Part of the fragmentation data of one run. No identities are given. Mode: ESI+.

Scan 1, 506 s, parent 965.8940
Peak m/z           Relative intensity
135.0778           29
309.2097           32
351.2553           100
392.2401           31
477.3366           41
495.3374           50
511.3394           94
588.1814           34
591.1848           36
633.5203           29
637.4863           52
685.4867           31
793.5817           29
879.6454           39

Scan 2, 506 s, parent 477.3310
Peak m/z           Relative intensity
183.1148           46
193.1066           16
195.1322           18
275.1723           79
276.1706           17
309.2570           18
319.1634           100
345.2508           17
401.3273           82
402.3290           28
427.2936           17
445.3127           89
446.3156           34
462.3633           26

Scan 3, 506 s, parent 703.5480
Peak m/z           Relative intensity
186.0171           14
270.0725           100
271.0745           25
317.2103           11
343.0145           30
345.2793           11
356.0789           11
451.3384           12
489.2624           11
524.3585           9
580.3033           13
606.3759           11
664.3996           27
703.5496           56

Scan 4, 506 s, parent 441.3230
Peak m/z           Relative intensity
112.0855           36
149.1328           47
173.1285           70
185.0940           51
277.2166           44
281.2035           100
284.1815           60
310.2227           39
319.2087           60
339.2217           54
369.3114           66
391.3055           79
401.3152           50
425.3052           44

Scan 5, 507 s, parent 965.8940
Peak m/z           Relative intensity
236.0559           95
339.2893           35
351.2529           100
377.3158           35
495.3293           90
616.5045           34
637.4845           45
671.5299           69
685.4898           84
685.7139           40
686.5012           82
782.5549           41
865.4830           64
878.6319           40

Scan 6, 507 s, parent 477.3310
Peak m/z           Relative intensity
183.1172           12
275.1742           10
319.1674           23
320.1687           6
323.2831           9
339.2889           6
377.2351           10
379.2613           6
401.3228           33
403.2652           10
419.3593           9
445.3112           33
463.3882           9
477.3358           100

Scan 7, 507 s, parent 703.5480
Peak m/z           Relative intensity
73.0441            5
251.1806           11
270.0749           100
271.0779           20
345.0091           5
356.0635           10
371.1140           8
592.3632           7
611.3971           5
645.4610           6
663.3518           6
664.3954           73
665.3976           18
703.5581           7

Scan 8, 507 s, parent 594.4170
Peak m/z           Relative intensity
183.1189           8
251.1807           9
265.1939           11
281.2173           11
293.2304           23
293.2472           11
294.2351           12
297.2549           10
312.3239           10
317.2057           20
377.3200           100
378.3353           11
553.3617           24
594.4136           14

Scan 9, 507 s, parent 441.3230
Peak m/z           Relative intensity
69.0685            77
95.0846            57
125.1327           86
133.0877           60
158.0979           98
159.0850           56
171.0803           58
209.1240           51
223.1380           79
267.1720           81
279.0738           100
297.2651           53
319.1739           57
349.3085           63

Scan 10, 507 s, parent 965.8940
Peak m/z           Relative intensity
341.3135           31
351.2572           100
585.4455           44
604.5199           24
651.4918           25
669.4783           45
669.4991           88
670.4955           43
670.5328           27
677.5491           37
683.4457           30
878.6247           26
922.5750           30
931.4136           31

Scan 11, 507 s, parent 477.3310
Peak m/z           Relative intensity
183.1112           39
299.1389           24
319.1631           30
319.1762           31
319.2529           22
320.1770           33
321.1678           22
321.1848           31
379.2637           31
386.2934           27
401.3023           30
401.3218           100
445.3123           57
446.3315           27

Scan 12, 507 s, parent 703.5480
Peak m/z           Relative intensity
184.0666           21
229.1306           15
270.0758           100
375.2998           25
423.1666           23
499.3626           13
514.3586           20
552.3254           15
591.3743           16
605.3855           18
642.5176           19
664.3777           59
664.4288           14
665.4020           35

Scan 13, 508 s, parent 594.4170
Peak m/z           Relative intensity
135.1215           25
149.0920           23
185.0879           27
221.0908           27
251.1795           100
253.1960           88
267.2108           29
279.2031           26
293.2254           29
305.0621           40
319.2220           51
377.3192           90
393.3071           31
525.3202           36

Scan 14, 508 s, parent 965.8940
Peak m/z           Relative intensity
339.2782           100
340.2893           11
417.2273           13
498.3850           14
507.5155           21
531.3907           11
638.4672           27
684.4652           13
685.4302           19
686.5038           11
765.5134           26
877.6049           24
924.3785           16
965.8920           12

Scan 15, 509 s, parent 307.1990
Peak m/z           Relative intensity
155.0893           61
157.0995           59
175.0601           49
183.1132           100
183.1352           39
195.1223           73
199.1333           71
224.1526           41
227.0295           38
241.1221           41
247.1141           37
251.1782           66
266.9985           41
276.1299           38

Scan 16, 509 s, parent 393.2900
Peak m/z           Relative intensity
155.0900           68
164.1490           40
175.0423           40
181.0997           100
211.1439           61
213.1718           71
237.1676           61
251.1774           57
268.1696           60
269.1802           44
313.2567           46
335.2753           56
365.2766           64
375.3017           49

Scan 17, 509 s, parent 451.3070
Peak m/z           Relative intensity
83.0809            100
131.0868           56
223.1542           37
296.1649           51
301.2236           38
303.1917           75
329.2118           93
389.2853           30
391.3054           38
412.3333           38
423.3216           51
435.2122           61
435.2719           31
438.3534           69

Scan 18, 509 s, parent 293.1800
Peak m/z           Relative intensity
105.0714           14
145.1005           13
161.1393           12
169.1030           19
171.1201           26
195.1164           35
199.1387           24
201.1629           20
226.1707           17
227.1758           26
237.1648           100
251.1654           29
251.1799           83
291.1932           15

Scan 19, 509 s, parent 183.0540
Peak m/z           Relative intensity
60.9328            9
99.9615            12
100.9553           100
103.9548           13
129.0703           9
140.9911           17
141.0752           11
141.9756           10
153.0693           20
155.0848           39
166.0332           10
167.0891           25
168.0926           26
169.1029           16

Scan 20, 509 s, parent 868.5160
Peak m/z           Relative intensity
289.1307           4
465.3833           4
492.0907           100
493.0959           18
761.4144           5
806.5083           4

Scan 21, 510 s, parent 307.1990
Peak m/z           Relative intensity
149.1295           40
183.1054           39
183.1185           74
197.1429           55
200.1472           58
206.1067           35
213.1601           53
227.1660           48
233.1266           33
240.1391           42
251.1785           79
265.0298           86
266.0218           35
279.1762           100

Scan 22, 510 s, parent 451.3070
Peak m/z           Relative intensity
131.0876           30
187.1131           29
211.1110           37
239.1339           22
279.1671           23
293.1558           24
328.1977           38
329.2106           31
404.1385           44
409.2838           21
409.3137           100
410.3143           33
414.3484           29
421.3062           30

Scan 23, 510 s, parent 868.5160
Peak m/z           Relative intensity
133.0890           11
195.1458           6
308.3339           8
313.2798           8
319.2194           6
377.3211           10
396.2900           6
491.1293           9
492.0877           100
493.1054           20
493.3731           6
635.5144           7
713.6016           7
743.4962           6

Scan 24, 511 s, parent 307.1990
Peak m/z           Relative intensity
105.0686           57
147.1225           75
160.1182           63
169.1068           75
183.1070           78
183.1163           88
184.1157           71
196.1142           68
209.1361           100
213.1325           70
265.0655           96
266.0984           96
267.0240           54
307.1991           91

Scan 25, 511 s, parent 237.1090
Peak m/z           Relative intensity
141.0710           100
157.1039           41
167.0828           44
181.1015           83
182.1033           71
182.1141           37
192.0949           62
195.1172           78
195.9326           97
196.1192           48
198.1855           78
209.1347           84
219.1169           37
224.1514           48

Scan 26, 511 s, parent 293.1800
Peak m/z           Relative intensity
67.0516            32
159.1207           37
185.1346           100
195.1198           56
206.1008           31
209.1371           41
211.1431           61
223.1500           72
225.1589           69
227.1776           46
237.1677           41
238.1611           60
251.1794           32
277.1947           34

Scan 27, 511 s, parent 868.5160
Peak m/z           Relative intensity
161.1322           41
195.1349           59
353.2355           37
385.2309           66
425.3545           66
492.0876           68
493.1047           57
571.4266           35
572.4868           47
589.4719           37
594.4562           40
753.6262           43
767.3635           55
866.6705           100

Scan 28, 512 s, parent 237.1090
Peak m/z           Relative intensity
128.0617           16
144.0878           33
155.0864           18
157.1040           86
181.1020           91
183.1157           23
195.1115           100
195.9241           16
195.9373           26
197.9308           23
206.1019           45
208.1127           22
209.1348           52
222.1425           28

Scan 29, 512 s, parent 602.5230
Peak m/z           Relative intensity
81.0721            11
121.1025           10
265.2459           17
306.2769           100
307.2761           12
319.2219           44
320.2315           13
321.2397           59
322.2452           19
323.2440           10
368.1243           11

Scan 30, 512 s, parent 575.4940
Peak m/z           Relative intensity
81.0673            26
95.0856            33
109.1023           16
111.1156           20
125.1392           19
263.2411           28
319.2203           100
319.2386           17
419.3186           21
459.3275           63
519.3411           31
537.3822           21

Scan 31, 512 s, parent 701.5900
Peak m/z           Relative intensity
267.0052           41
281.0581           56
321.2418           69
355.0610           100
357.0714           53
365.2236           59
393.3050           43
419.2792           71
627.3197           46
641.5068           81
642.5364           43
643.5797           46
661.4255           39
683.4368           54

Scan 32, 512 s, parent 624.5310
Peak m/z           Relative intensity
213.0648           15
248.0969           14
250.0697           77
253.1932           18
266.1992           19
319.2219           100
320.2304           28
343.2155           20
344.2184           18
344.2366           22
353.2769           14
355.0598           15
377.3118           20
377.3258           41

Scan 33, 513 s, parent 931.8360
Peak m/z           Relative intensity
277.2142           4
302.2177           4
319.2121           4
474.3353           4
601.5240           5
635.4617           12
636.4719           20
637.4767           100
638.4835           27
651.4569           11
652.4605           6
653.4800           6
654.4744           5

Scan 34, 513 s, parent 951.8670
Peak m/z           Relative intensity
640.4989           28
653.4604           49
654.4721           43
655.4882           76
669.4547           27
670.4746           32
671.4846           45
836.6056           25
863.6240           100
863.6610           69
864.6312           45
933.6915           32
933.7214           100
934.7046           33

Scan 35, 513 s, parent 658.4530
Peak m/z           Relative intensity
79.0481            31
181.0862           59
249.0315           32
253.1958           20
282.0930           89
321.2405           50
349.2347           24
353.2657           100
354.2620           23
354.2753           23
377.3140           95
378.3345           28
605.3629           24
610.5981           19

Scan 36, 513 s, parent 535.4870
Peak m/z           Relative intensity
91.0574            5
95.0872            4
147.1160           4
259.2439           6
276.2676           36
277.2639           8
279.2320           8
354.3064           6
495.3444           100
496.3455           41
497.3302           5
497.3560           15
516.4697           5

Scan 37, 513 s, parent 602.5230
Peak m/z           Relative intensity
95.0834            5
247.2454           7
265.2514           9
306.2798           100
307.2797           20
307.2938           6
319.2228           16
321.2345           35
322.2430           5
324.2879           10

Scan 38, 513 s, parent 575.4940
Peak m/z           Relative intensity
107.0832           30
319.2293           80
354.1787           32
459.3011           35
459.3262           100
534.3937           43
537.3641           68
537.4107           35

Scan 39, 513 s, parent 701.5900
Peak m/z           Relative intensity
207.0299           36
266.9941           42
281.0565           57
282.0453           33
321.2402           50
341.0264           65
342.0209           26
355.0684           100
356.0741           90
419.2785           58
429.0917           36
592.3369           25
641.5072           47
665.4466           28

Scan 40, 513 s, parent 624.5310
Peak m/z           Relative intensity
165.0921           13
248.0882           32
250.0671           8
276.1909           11
279.2273           8
319.2222           100
320.2246           28
343.2227           22
344.2339           10
355.0739           15
377.3213           35
515.3482           10
569.4085           16
586.4726           10

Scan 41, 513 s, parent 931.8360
Peak m/z           Relative intensity
319.2320           6
540.2385           9
616.5051           7
635.4601           6
635.4787           15
636.4556           7
637.4778           100
638.4777           20
651.4548           21
652.4595           5
654.5099           6
835.2597           16
890.6046           9
929.7117           6

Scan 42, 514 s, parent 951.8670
Peak m/z           Relative intensity
639.4901           24
653.4781           35
655.4912           100
656.4913           20
669.4750           26
671.4919           19
672.4810           28
812.6285           24
814.5793           20
863.6423           71
864.6378           53
933.7032           84
934.7103           21
949.7094           20

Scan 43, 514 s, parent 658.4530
Peak m/z           Relative intensity
205.0341           11
281.0628           7
282.0973           18
291.1991           8
303.2365           9
306.2885           8
321.2438           8
353.2657           100
377.3210           12
378.3164           11
425.1196           8
460.3018           11
605.3698           12
658.4580           8

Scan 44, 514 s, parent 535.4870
Peak m/z           Relative intensity
223.1707           5
258.2428           14
259.2469           8
262.2521           19
263.2540           5
276.2670           83
277.2695           19
279.2396           6
294.2751           6
354.3057           9
493.3454           5
495.3473           100
496.3474           45
497.3558           13

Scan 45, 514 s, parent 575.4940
Peak m/z           Relative intensity
93.0737            58
151.1112           47
249.1710           70
263.2299           41
279.2347           41
313.2804           51
319.2146           42
319.2339           74
378.3383           44
437.3357           59
451.2802           46
459.3197           91
519.3380           100
537.3416           49

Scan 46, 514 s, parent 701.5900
Peak m/z           Relative intensity
87.9084            25
181.1197           25
281.0547           33
285.0073           44
321.2380           58
355.0658           35
356.0720           66
419.2722           26
641.4856           23
641.5160           100
641.5749           22
664.3948           35
682.5334           33
697.7662           100

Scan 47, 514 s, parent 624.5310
Peak m/z           Relative intensity
69.0713            16
169.0515           12
213.0591           12
231.1453           11
248.0921           21
250.0733           39
251.0779           10
251.1730           10
319.2257           100
319.2616           12
349.2817           10
356.0734           14
377.3231           40
569.3913           13

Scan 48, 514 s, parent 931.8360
Peak m/z           Relative intensity
105.0714           6
317.2062           8
319.2309           7
373.2960           8
391.0845           7
442.1242           6
635.4739           29
637.4772           100
637.5184           6
638.4826           31
651.4613           21
653.4451           35
653.4820           20
654.4636           11

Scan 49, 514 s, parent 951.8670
Peak m/z           Relative intensity
273.1974           45
275.2048           27
654.5037           22
655.4783           71
656.4871           35
669.4785           25
671.4849           33
823.5438           34
835.5910           35
863.6167           26
863.6443           65
864.6312           100
933.7192           65
934.7066           31

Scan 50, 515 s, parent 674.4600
Peak m/z           Relative intensity
95.0863            8
163.1431           8
233.2260           9
275.1931           10
335.2203           9
335.2540           40
337.2282           9
339.2873           100
381.3018           13
434.2860           14
572.3687           12
585.3969           16
599.4913           17
617.5133           12

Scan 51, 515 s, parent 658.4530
Peak m/z           Relative intensity
282.0938           9
353.2590           100
353.2838           15
354.2749           15
377.2684           10
377.3252           39
459.2662           12
471.3731           14
549.3188           10
573.5287           45
597.4393           10
601.4941           11
619.4097           14
626.5262           27

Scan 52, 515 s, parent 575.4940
Peak m/z           Relative intensity
81.0570            20
109.1040           29
187.1173           23
220.2100           37
265.2494           35
265.2643           35
278.1389           24
312.2668           21
319.2246           21
378.3282           31
459.3238           100
519.3396           28
546.4525           20
561.2990           24

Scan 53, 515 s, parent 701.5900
Peak m/z           Relative intensity
281.0405           100
287.0688           30
321.2335           45
341.0244           59
343.0122           41
356.0689           38
391.2275           21
431.0821           32
451.2524           24
494.5978           25
641.4764           21
641.5164           26
661.3767           25
686.5140           33

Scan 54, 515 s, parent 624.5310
Peak m/z           Relative intensity
131.0824           26
249.1690           28
250.0596           31
250.0740           25
251.0710           25
251.1770           40
319.2253           100
319.2487           53
320.1613           34
344.0307           28
349.2785           39
377.3188           98
378.3145           29
570.4163           35

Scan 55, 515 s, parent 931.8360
Peak m/z           Relative intensity
167.0731           9
221.1286           6
335.2234           6
391.0901           6
555.1060           46
556.1150           8
581.4762           9
635.4818           7
637.4857           100
638.4805           18
639.4863           15
653.4628           21
807.6196           9
929.8112           12

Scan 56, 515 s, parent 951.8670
Peak m/z           Relative intensity
337.2756           53
617.5297           92
639.4966           100
651.4831           39
653.4583           45
654.4691           100
655.4969           64
656.4794           77
670.4796           96
863.6525           96
864.6509           81
933.6766           49
949.6966           68
950.2922           41

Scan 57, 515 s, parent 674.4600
Peak m/z           Relative intensity
83.0839            21
243.2067           21
257.0673           21
261.2276           19
262.2538           25
295.2395           15
335.2635           19
339.2867           100
381.2708           19
381.3001           30
395.2852           22
571.3857           15
617.5116           32
672.6846           20

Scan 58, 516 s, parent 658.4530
Peak m/z           Relative intensity
138.0172           10
147.1149           8
159.1127           16
178.1138           8
237.0744           10
321.2279           14
321.2492           14
353.2683           100
354.2696           8
372.3385           9
377.3188           9
485.3058           10
626.5193           13

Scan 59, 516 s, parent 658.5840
Peak m/z           Relative intensity
163.1416           8
209.1400           6
215.8447           7
321.2256           6
353.2703           100
354.2669           21
377.3252           7
582.9009           6
605.3558           6
656.5048           11

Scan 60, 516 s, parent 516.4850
Peak m/z           Relative intensity
105.0685           4
259.2408           18
262.2515           23
276.2688           100
277.2691           19

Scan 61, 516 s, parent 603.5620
Peak m/z           Relative intensity
121.1035           13
149.1312           4
265.2543           5
306.2781           100
307.2793           21
307.8056           4
324.2859           14
325.2894           4
416.8356           4

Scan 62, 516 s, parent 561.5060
Peak m/z           Relative intensity
109.1014           35
149.1368           30
214.9192           100
240.1124           34
330.8484           31
330.9629           53
405.7206           40
439.8026           34
441.8060           91
477.2629           36
478.3128           51
481.0896           46
483.0749           40
504.3444           31

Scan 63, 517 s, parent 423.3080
Peak m/z           Relative intensity
185.1369           18
189.0422           21
203.1010           24
295.1934           25
298.1875           49
299.1989           16
303.2134           100
304.2182           29
305.2300           16
323.3857           16
339.2336           18
340.8289           24
363.3011           25
391.2935           31

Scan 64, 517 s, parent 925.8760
Peak m/z           Relative intensity
261.2264           34
369.1900           49
597.4823           100
599.5061           58
613.4847           36
615.4897           48
828.7085           37
843.4745           44
875.7088           55
876.7131           39
887.6115           32
893.7229           71
894.7272           71
909.7369           38

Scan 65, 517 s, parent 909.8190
Peak m/z           Relative intensity
161.0407           61
279.2321           48
289.2487           59
343.0174           61
552.4899           42
597.3168           52
600.5207           51
601.4954           44
613.4849           100
616.5052           43
631.4823           59
771.4780           51
858.4614           44
893.7314           58

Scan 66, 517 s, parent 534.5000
Peak m/z           Relative intensity
273.7927           12
276.2676           8
316.7952           15
318.7918           68
319.7972           20
361.7926           16
363.7902           100
364.7885           7
379.7874           13
408.7881           67
409.7906           8
451.7891           9
453.7844           59
454.7835           7

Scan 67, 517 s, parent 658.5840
Peak m/z           Relative intensity
177.1126           39
294.9639           44
321.2182           100
335.1718           47
439.9887           48
490.5886           39
490.6626           39
527.4979           70
571.9733           38
573.0327           36
599.4981           57
602.3226           33
617.4324           47
619.4241           41

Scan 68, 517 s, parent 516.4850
Peak m/z           Relative intensity
259.2346           15
259.2509           19
262.2537           33
263.2592           7
276.2701           100
277.2732           32
308.3121           5
351.1199           9
351.1358           8
352.1396           7
429.1646           5
471.1543           10

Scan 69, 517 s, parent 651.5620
Peak m/z           Relative intensity
183.0353           46
250.2336           51
318.7923           57
410.3003           44
496.0070           83
508.1395           100
548.1528           66
551.6373           52
558.3202           57
560.0787           79
568.0404           86
572.2781           49
576.4999           80
637.5409           64

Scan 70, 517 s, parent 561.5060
Peak m/z           Relative intensity
346.8062           15
408.8755           31
437.8822           25
441.7921           19
454.8445           23
464.0530           37
474.1782           17
480.6982           17
488.2727           65
489.2836           16
490.2875           31
504.0863           26
544.2999           100
546.2947           34

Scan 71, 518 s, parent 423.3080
Peak m/z           Relative intensity
155.0968           37
170.1082           40
203.1008           37
232.0151           44
265.1528           47
303.2123           62
334.1712           52
335.1680           100
340.8355           75
345.2267           38
363.3020           82
381.2569           95
383.1873           93
408.2632           39

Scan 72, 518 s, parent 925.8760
Peak m/z           Relative intensity
534.7426           65
537.0936           65
538.6114           77
546.0120           67
616.5427           79
621.2816           83
650.5714           75
658.5152           67
702.3840           71
757.4187           85
798.7181           96
806.6834           85
820.0132           65
876.7182           100

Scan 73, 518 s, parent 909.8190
Peak m/z           Relative intensity
95.0833            74
259.1355           40
494.6910           52
515.4069           41
526.0051           40
536.8444           39
572.2262           43
577.0216           63
611.0051           40
648.1216           41
674.2451           90
794.6182           46
817.6167           100
826.0406           43

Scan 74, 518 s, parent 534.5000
Peak m/z           Relative intensity
271.7982           8
273.7922           21
276.2615           13
276.2774           8
277.2700           7
316.7924           13
318.7916           70
319.8019           26
363.7899           100
364.7902           7
398.3103           8
408.7862           83
451.7909           9
453.7866           47

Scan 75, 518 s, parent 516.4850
Peak m/z           Relative intensity
254.9799           25
262.2491           59
276.2694           97
277.2726           29
332.7226           25
334.0343           25
346.8349           54
348.8357           54
351.1066           29
351.1270           54
406.1939           25
471.1558           73
492.0269           27
516.4841           100

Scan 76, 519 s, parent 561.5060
Peak m/z           Relative intensity
138.0144           44
223.0022           64
248.9690           44
367.0327           91
410.6723           39
419.9378           39
470.2715           48
475.9286           68
488.2720           72
489.2748           49
490.2982           71
544.2997           100
545.2925           43
546.3040           92

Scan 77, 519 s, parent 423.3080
Peak m/z           Relative intensity
111.1176           62
195.9489           50
261.8287           58
297.8351           54
316.8838           51
335.2788           54
342.8635           63
343.9866           59
363.0616           95
373.4617           56
374.8208           57
381.2131           100
385.8437           56
393.3216           56

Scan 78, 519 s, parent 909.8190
Peak m/z           Relative intensity
276.0373           62
423.5211           50
517.2208           31
520.1730           31
542.9572           100
557.5997           35
591.6567           37
592.3194           47
618.1194           28
659.5959           28
673.2336           29
763.7363           28
783.4797           40
878.8723           60

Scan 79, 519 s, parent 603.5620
Peak m/z           Relative intensity
93.0695            69
265.2487           100
266.2546           58
301.8349           56
308.0539           71
375.7851           62
376.9408           90
386.4642           99
435.0653           82
435.6750           60
439.0236           66
458.1579           59
504.4116           62
523.0119           59

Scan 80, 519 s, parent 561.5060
Peak m/z           Relative intensity
160.9570           19
324.0762           17
359.9861           17
386.8241           27
389.7155           42
440.8075           20
441.8029           100
464.2741           39
488.2720           42
489.2782           21
490.2840           37
504.3273           50
544.2952           28
557.9200           17

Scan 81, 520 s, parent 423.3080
Peak m/z           Relative intensity
119.0829           47
159.0829           63
203.1044           90
260.8385           45
290.7971           79
321.2088           73
324.1039           47
326.9106           58
335.1689           100
341.2299           64
345.0044           52
381.2581           46
386.2286           50
423.3138           100

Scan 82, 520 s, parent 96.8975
Peak m/z           Relative intensity
66.9943            57
67.9022            60
67.9982            55
76.9925            56
77.0147            66
92.0668            100

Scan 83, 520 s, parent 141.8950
Peak m/z           Relative intensity
60.9856            12
102.0128           100
103.9551           26
120.0236           10

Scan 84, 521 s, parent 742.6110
Peak m/z           Relative intensity
601.5162           100
602.5219           61
603.5273           22
603.5591           4
604.5304           5

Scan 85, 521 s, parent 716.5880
Peak m/z           Relative intensity
575.5015           100
576.5063           33
577.5212           25
578.5278           6

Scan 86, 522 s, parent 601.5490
Peak m/z           Relative intensity
81.0695            52
122.1003           41
247.2450           44
263.2387           91
265.2531           100
320.7953           40
359.9682           60
372.7538           50
442.9808           39
452.0338           56
532.0490           45
541.1704           61
558.2068           37
579.4692           53

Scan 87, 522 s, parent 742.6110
Peak m/z           Relative intensity
601.5146           100
602.5163           43
602.5492           5
603.5323           19
604.5312           7

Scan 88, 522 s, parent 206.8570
Peak m/z           Relative intensity
84.9564            31
96.9577            32
128.9540           33
138.9660           49
148.9593           90
156.9421           24
166.0786           33
166.9613           100
169.1115           25
176.0093           41
179.0803           56
181.0990           35
193.0869           54
194.1138           68

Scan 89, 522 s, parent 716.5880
Peak m/z           Relative intensity
559.7676           4
575.5024           100
576.5021           28
577.5178           24

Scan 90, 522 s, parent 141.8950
Peak m/z           Relative intensity
60.9865            11
102.0139           100
103.9556           12

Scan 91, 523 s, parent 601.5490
Peak m/z           Relative intensity
200.9160           23
263.2312           30
264.2309           36
265.2523           100
289.0775           25
334.9352           23
379.2210           25
435.1148           34
448.9313           25
523.0325           27
524.3397           36
543.3459           34
560.1405           24
584.5931           28

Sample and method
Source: Lecanicillium psalliotae
Instrument: Xevo TQ MS
Strain: H35
Medium: brown rice
Dataset: L psaliote H35 pure compared on three substrates
Keywords: Hyperparasite fungi
